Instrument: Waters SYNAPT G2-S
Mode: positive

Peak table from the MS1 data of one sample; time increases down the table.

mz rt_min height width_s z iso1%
133.926 4.77 3.0e2 3 - -
103.955 4.77 2.3e2 2 - -
279.089 4.78 3.2e2 2 - -
171.146 4.80 3.0e2 1 - -
279.093 4.81 2.9e2 2 - -
102.012 4.81 2.8e2 2 - -
141.958 4.83 3.1e2 3 - -
133.926 4.84 2.7e2 1 - -
142.965 4.85 2.2e2 5 - -
125.985 4.88 3.3e2 3 - -
115.957 4.91 4.1e2 1 - -
126.971 4.91 3.1e2 1 - -
98.960 4.92 2.5e2 2 - -
72.937 4.93 2.7e2 1 - -
214.915 4.94 3.5e2 2 - -
98.961 4.95 2.6e2 1 - -
171.150 4.97 2.1e2 1 - -
141.958 4.98 2.8e2 2 - -
102.012 4.98 3.1e2 3 - -
98.961 4.99 2.7e2 1 - -
104.008 4.99 2.8e2 2 - -
171.147 5.01 3.4e2 1 - -
133.926 5.02 2.6e2 3 - -
141.957 5.03 4.2e2 5 - -
279.089 5.03 3.5e2 2 - -
131.929 5.04 5.0e2 4 - -
126.970 5.05 2.9e2 4 - -
102.012 5.05 2.3e2 3 - -
72.937 5.06 2.8e2 1 - -
115.956 5.07 3.3e2 6 - -
115.957 5.10 2.7e2 4 - -
125.985 5.10 4.8e2 3 - -
171.147 5.11 3.2e2 3 - -
72.937 5.11 2.3e2 3 - -
279.090 5.13 3.6e2 6 - -
171.150 5.13 3.0e2 2 - -
133.926 5.13 3.4e2 2 - -
126.970 5.16 3.3e2 2 - -
139.987 5.16 2.6e2 2 - -
116.975 5.17 2.6e2 1 - -
142.966 5.17 2.3e2 3 - -
139.987 5.19 2.8e2 2 - -
125.986 5.20 4.4e2 1 - -
115.956 5.20 2.7e2 5 - -
214.915 5.20 2.3e2 3 - -
126.971 5.20 3.4e2 5 - -
102.013 5.21 2.7e2 2 - -
133.929 5.21 2.9e2 1 - -
125.984 5.22 2.3e2 2 - -
72.937 5.23 2.3e2 1 - -
97.964 5.23 2.8e2 1 - -
125.985 5.25 3.1e2 4 - -
126.971 5.27 3.0e2 3 - -
141.957 5.32 3.6e2 5 - -
133.928 5.33 2.9e2 4 - -
171.148 5.34 2.8e2 6 - -
102.013 5.35 3.8e2 1 - -
126.971 5.36 3.8e2 3 - -
214.915 5.37 3.0e2 3 - -
98.961 5.37 2.9e2 3 - -
102.012 5.39 2.6e2 2 - -
171.148 5.41 3.0e2 1 - -
115.957 5.42 2.8e2 6 - -
133.926 5.42 2.2e2 3 - -
102.012 5.42 2.3e2 3 - -
126.971 5.43 4.0e2 2 - -
279.090 5.44 4.3e2 1 - -
98.961 5.44 2.8e2 3 - -
139.986 5.46 2.7e2 2 - -
279.090 5.47 2.6e2 2 - -
125.985 5.47 3.3e2 3 - -
171.147 5.48 2.7e2 2 - -
98.961 5.48 3.4e2 2 - -
194.116 5.48 2.1e2 5 - -
141.957 5.48 4.1e2 6 - -
126.970 5.49 3.1e2 4 - -
214.916 5.49 2.5e2 4 - -
131.929 5.49 5.0e2 8 - -
133.926 5.50 3.0e2 5 - -
279.088 5.54 2.5e2 4 - -
167.105 5.55 2.6e2 4 - -
171.147 5.56 3.2e2 1 - -
172.974 5.57 2.2e2 1 - -
126.972 5.57 2.2e2 3 - -
194.116 5.57 2.2e2 2 - -
72.937 5.59 2.2e2 2 - -
133.926 5.59 2.7e2 2 - -
115.957 5.59 3.2e2 2 - -
102.012 5.59 2.8e2 2 - -
279.092 5.61 3.4e2 4 - -
214.917 5.62 2.3e2 2 - -
125.985 5.62 3.5e2 2 - -
171.147 5.63 3.9e2 1 - -
131.928 5.65 4.6e2 2 - -
126.971 5.65 3.0e2 3 - -
133.926 5.66 3.2e2 3 - -
133.927 5.69 2.8e2 3 - -
102.012 5.71 2.6e2 2 - -
187.125 5.71 2.5e2 1 - -
104.008 5.72 3.0e2 2 - -
171.148 5.73 2.8e2 4 - -
97.968 5.77 4.5e2 10 - -
279.089 5.77 3.9e2 1 - -
139.987 5.77 2.7e2 4 - -
133.928 5.77 2.6e2 5 - -
214.914 5.77 2.4e2 1 - -
125.985 5.80 2.9e2 5 - -
133.927 5.84 2.9e2 2 - -
139.987 5.88 2.1e2 2 - -
115.956 5.90 3.9e2 1 - -
139.986 5.90 2.4e2 1 - -
104.008 5.92 2.7e2 2 - -
194.115 5.95 2.3e2 3 - -
102.012 5.99 2.1e2 5 - -
133.928 6.00 2.6e2 2 - -
126.970 6.03 3.3e2 1 - -
102.012 6.03 2.3e2 1 - -
125.985 6.04 3.2e2 3 - -
98.961 6.05 3.9e2 2 - -
142.964 6.05 2.2e2 2 - -
209.926 6.06 2.2e2 1 - -
171.147 6.07 2.5e2 6 - -
279.090 6.07 3.5e2 1 - -
104.008 6.07 3.3e2 2 - -
214.915 6.07 3.0e2 1 - -
72.937 6.07 2.2e2 5 - -
141.957 6.10 3.9e2 1 - -
114.970 6.10 2.2e2 2 - -
279.085 6.11 2.9e2 1 - -
133.927 6.12 2.8e2 3 - -
141.957 6.13 3.8e2 2 - -
279.093 6.13 2.5e2 4 - -
217.104 6.14 2.2e2 1 - -
279.090 6.16 4.3e2 2 - -
102.013 6.17 2.4e2 3 - -
139.987 6.17 3.0e2 3 - -
141.958 6.21 3.8e2 4 - -
98.960 6.21 2.8e2 5 - -
126.970 6.21 2.8e2 6 - -
116.975 6.23 2.6e2 2 - -
102.012 6.25 2.7e2 3 - -
131.928 6.25 4.4e2 7 - -
72.937 6.27 2.3e2 5 - -
126.971 6.28 2.8e2 3 - -
279.090 6.29 3.8e2 2 - -
133.926 6.29 2.4e2 2 - -
139.987 6.29 2.9e2 5 - -
125.985 6.31 3.4e2 8 - -
142.964 6.32 2.3e2 1 - -
171.148 6.33 2.6e2 3 - -
98.961 6.34 3.8e2 1 - -
214.914 6.35 2.8e2 1 - -
194.116 6.35 2.1e2 7 - -
116.975 6.36 2.7e2 2 - -
172.975 6.36 2.3e2 4 - -
97.969 6.38 3.6e2 1 - -
279.090 6.39 3.6e2 4 - -
133.925 6.40 2.7e2 3 - -
139.987 6.43 3.9e2 2 - -
141.958 6.43 2.9e2 4 - -
115.957 6.43 2.9e2 4 - -
133.927 6.45 2.5e2 1 - -
104.008 6.46 2.8e2 4 - -
214.915 6.47 2.5e2 2 - -
126.972 6.48 2.6e2 4 - -
217.103 6.49 2.3e2 2 - -
102.013 6.49 2.3e2 2 - -
171.148 6.51 3.1e2 3 - -
139.987 6.51 2.8e2 2 - -
72.937 6.51 2.1e2 3 - -
141.957 6.51 3.9e2 1 - -
102.012 6.51 2.1e2 4 - -
131.949 6.52 2.1e2 2 - -
136.061 6.54 2.2e2 1 - -
98.961 6.55 4.9e2 1 - -
236.164 6.55 2.2e2 1 - -
141.957 6.56 3.0e2 3 - -
115.956 6.56 3.2e2 2 - -
104.008 6.57 3.2e2 3 - -
279.090 6.57 3.2e2 6 - -
102.012 6.57 2.6e2 1 - -
142.965 6.57 2.1e2 2 - -
126.969 6.58 3.8e2 1 - -
214.915 6.58 2.8e2 2 - -
117.954 6.60 2.1e2 1 - -
141.957 6.61 3.9e2 3 - -
171.147 6.65 2.6e2 4 - -
125.985 6.65 4.1e2 5 - -
142.965 6.66 2.6e2 5 - -
98.960 6.68 3.5e2 2 - -
142.966 6.71 2.1e2 1 - -
131.929 6.73 3.5e2 3 - -
100.957 6.73 3.2e2 1 - -
279.091 6.76 5.3e2 3 - -
217.101 6.76 2.4e2 1 - -
116.975 6.79 2.2e2 1 - -
133.927 6.81 3.4e2 1 - -
102.012 6.81 3.1e2 2 - -
139.987 6.83 3.1e2 4 - -
98.961 6.86 3.8e2 3 - -
97.968 6.87 5.3e2 6 - -
74.930 6.87 2.1e2 3 - -
126.972 6.88 2.3e2 1 - -
125.985 6.88 4.5e2 1 - -
72.937 6.89 2.3e2 3 - -
98.961 6.89 3.1e2 5 - -
97.968 6.90 5.0e2 6 - -
289.218 6.90 3.8e2 4 - -
139.988 6.91 2.1e2 2 - -
126.970 6.92 3.2e2 4 - -
133.926 6.92 2.4e2 4 - -
172.974 6.94 2.6e2 2 - -
142.965 6.95 2.3e2 11 - -
104.008 6.96 3.0e2 2 - -
214.914 6.96 2.4e2 2 - -
127.979 6.96 2.2e2 1 - -
141.958 6.97 2.5e2 2 - -
133.928 6.97 2.5e2 1 - -
514.274 6.98 2.3e2 2 - -
279.088 7.00 2.2e2 1 - -
514.279 7.00 2.3e2 1 - -
496.269 7.00 2.2e2 4 - -
102.012 7.01 2.6e2 2 - -
98.960 7.02 3.1e2 2 - -
171.148 7.04 3.4e2 1 - -
139.987 7.04 2.5e2 4 - -
125.985 7.05 4.3e2 7 - -
171.147 7.05 2.9e2 10 - -
214.913 7.06 2.2e2 3 - -
133.928 7.06 2.8e2 5 - -
115.957 7.09 3.8e2 3 - -
214.916 7.11 2.6e2 1 - -
171.147 7.12 2.4e2 2 - -
116.976 7.13 2.6e2 2 - -
279.091 7.13 4.7e2 2 - -
125.985 7.14 3.2e2 4 - -
98.960 7.15 2.6e2 7 - -
158.001 7.16 2.5e2 2 - -
102.013 7.17 2.3e2 2 - -
133.929 7.17 3.0e2 1 - -
98.961 7.18 2.5e2 3 - -
102.012 7.19 2.3e2 2 - -
126.970 7.21 3.0e2 1 - -
104.008 7.23 2.3e2 1 - -
214.916 7.24 2.1e2 2 - -
171.147 7.24 2.9e2 3 - -
279.090 7.27 3.5e2 7 - -
133.926 7.28 2.4e2 4 - -
115.957 7.31 3.0e2 5 - -
125.985 7.32 3.4e2 4 - -
102.012 7.32 3.0e2 1 - -
142.965 7.33 2.6e2 2 - -
72.937 7.33 2.5e2 6 - -
171.147 7.35 2.5e2 1 - -
126.971 7.36 3.2e2 2 - -
104.008 7.38 3.2e2 4 - -
141.957 7.39 3.4e2 3 - -
131.929 7.40 3.8e2 1 - -
279.087 7.41 2.4e2 1 - -
279.090 7.43 4.3e2 2 - -
125.985 7.43 3.2e2 2 - -
139.987 7.45 3.8e2 1 - -
131.949 7.45 2.3e2 1 - -
217.103 7.46 2.3e2 1 - -
194.116 7.46 2.9e2 1 - -
133.927 7.47 3.2e2 4 - -
142.964 7.47 2.3e2 1 - -
72.937 7.48 2.7e2 2 - -
279.091 7.49 3.6e2 3 - -
104.008 7.50 3.9e2 5 - -
125.985 7.53 2.9e2 4 - -
171.148 7.54 2.6e2 5 - -
136.060 7.55 2.1e2 5 - -
102.012 7.55 3.6e2 1 - -
172.974 7.55 2.2e2 8 - -
100.956 7.56 2.1e2 3 - -
116.975 7.57 2.2e2 1 - -
171.145 7.58 2.6e2 1 - -
125.985 7.62 2.8e2 4 - -
171.148 7.62 2.2e2 2 - -
98.962 7.62 2.2e2 1 - -
142.965 7.62 2.6e2 1 - -
126.971 7.63 3.6e2 1 - -
171.147 7.66 2.7e2 2 - -
131.929 7.67 4.7e2 2 - -
126.971 7.67 3.9e2 1 - -
279.093 7.69 2.8e2 1 - -
133.927 7.69 2.3e2 4 - -
141.957 7.71 3.1e2 1 - -
126.970 7.72 4.6e2 2 - -
98.961 7.75 4.3e2 3 - -
131.950 7.75 2.4e2 3 - -
279.089 7.75 4.4e2 3 - -
141.958 7.75 2.8e2 4 - -
171.146 7.77 2.6e2 1 - -
98.961 7.79 4.1e2 2 - -
133.927 7.81 4.4e2 1 - -
126.970 7.86 3.5e2 5 - -
139.987 7.87 2.9e2 3 - -
102.012 7.87 2.7e2 2 - -
72.937 7.89 2.4e2 4 - -
279.090 7.89 3.5e2 2 1 27
214.914 7.90 2.4e2 5 - -
115.956 7.91 3.9e2 1 - -
139.987 7.93 4.3e2 4 - -
133.927 7.93 2.8e2 4 - -
125.985 7.97 4.7e2 4 - -
172.976 7.98 2.1e2 3 - -
104.008 7.99 3.8e2 4 - -
279.090 8.00 3.9e2 2 - -
171.148 8.00 2.7e2 3 - -
98.961 8.00 3.4e2 9 - -
102.012 8.00 2.5e2 1 - -
141.957 8.02 3.2e2 1 - -
126.970 8.02 4.1e2 1 - -
214.913 8.03 2.3e2 2 - -
133.926 8.05 2.5e2 3 - -
116.975 8.05 2.3e2 3 - -
136.060 8.06 2.1e2 3 - -
139.986 8.07 2.8e2 1 - -
142.965 8.09 2.1e2 2 - -
98.961 8.13 3.8e2 6 - -
100.956 8.13 2.3e2 1 - -
131.928 8.14 4.3e2 11 - -
133.929 8.14 2.5e2 2 - -
104.008 8.15 3.0e2 5 - -
214.916 8.16 2.3e2 5 - -
98.961 8.16 4.2e2 4 - -
446.284 8.20 5.0e2 3 - -
72.937 8.21 3.2e2 1 - -
428.275 8.21 2.2e2 2 - -
102.012 8.22 2.6e2 2 - -
465.299 8.23 2.4e2 1 - -
145.035 8.23 2.2e2 1 - -
133.926 8.24 2.8e2 1 - -
464.288 8.25 2.3e2 1 - -
125.985 8.25 4.0e2 2 - -
131.929 8.26 3.8e2 4 - -
126.970 8.26 3.7e2 2 - -
72.938 8.30 2.5e2 2 - -
141.957 8.33 3.5e2 2 - -
279.089 8.34 3.6e2 3 - -
139.987 8.34 2.8e2 1 - -
104.008 8.35 3.8e2 2 - -
194.116 8.36 2.2e2 6 - -
100.956 8.37 2.4e2 1 - -
279.090 8.38 3.9e2 4 - -
411.014 8.38 2.4e2 3 - -
141.958 8.42 3.3e2 1 - -
141.955 8.43 2.7e2 1 - -
102.012 8.46 2.2e2 2 - -
133.929 8.46 2.3e2 2 - -
622.222 8.53 2.3e2 6 - -
524.235 8.55 4.8e2 9 - -
804.396 8.55 4.2e2 4 - -
605.177 8.55 3.5e2 13 - -
819.363 8.55 3.0e2 6 - -
501.279 8.55 2.6e2 3 - -
170.106 8.55 2.2e2 4 - -
178.074 8.55 5.3e2 5 - -
516.179 8.55 5.0e2 6 - -
1051.557 8.55 4.7e2 3 1 48
143.084 8.55 4.4e2 10 - -
1076.546 8.55 3.6e2 3 - -
622.204 8.55 3.5e2 4 - -
485.243 8.55 3.4e2 3 - -
801.420 8.55 3.4e2 3 - -
1107.476 8.55 3.1e2 7 1 57
129.066 8.55 3.0e2 6 - -
1058.033 8.55 2.7e2 6 - -
554.201 8.55 2.3e2 6 - -
184.119 8.55 2.2e2 9 - -
241.192 8.55 2.1e2 4 - -
1071.521 8.58 4.5e2 3 1 47
126.020 8.58 4.3e2 4 - -
536.323 8.58 4.3e2 6 - -
515.171 8.58 4.2e2 2 - -
1052.077 8.58 4.2e2 4 - -
1062.545 8.58 4.1e2 6 - -
295.203 8.58 4.0e2 4 - -
354.171 8.58 3.7e2 3 - -
1043.064 8.58 3.5e2 5 - -
1091.496 8.58 3.2e2 4 1 74
368.181 8.58 3.1e2 6 - -
466.261 8.58 2.8e2 6 - -
525.239 8.58 2.7e2 8 - -
794.928 8.58 2.6e2 4 - -
1043.572 8.58 2.1e2 4 - -
1088.556 8.58 2.1e2 3 - -
225.161 8.58 4.7e2 10 - -
1040.596 8.58 4.5e2 2 - -
1041.587 8.58 4.0e2 3 - -
241.156 8.58 4.0e2 2 - -
812.384 8.58 3.7e2 8 2 60
518.221 8.58 3.6e2 11 - -
263.175 8.58 3.6e2 4 - -
180.087 8.58 2.9e2 6 - -
1067.043 8.58 2.6e2 7 - -
229.156 8.58 2.6e2 8 - -
1070.045 8.58 2.5e2 8 - -
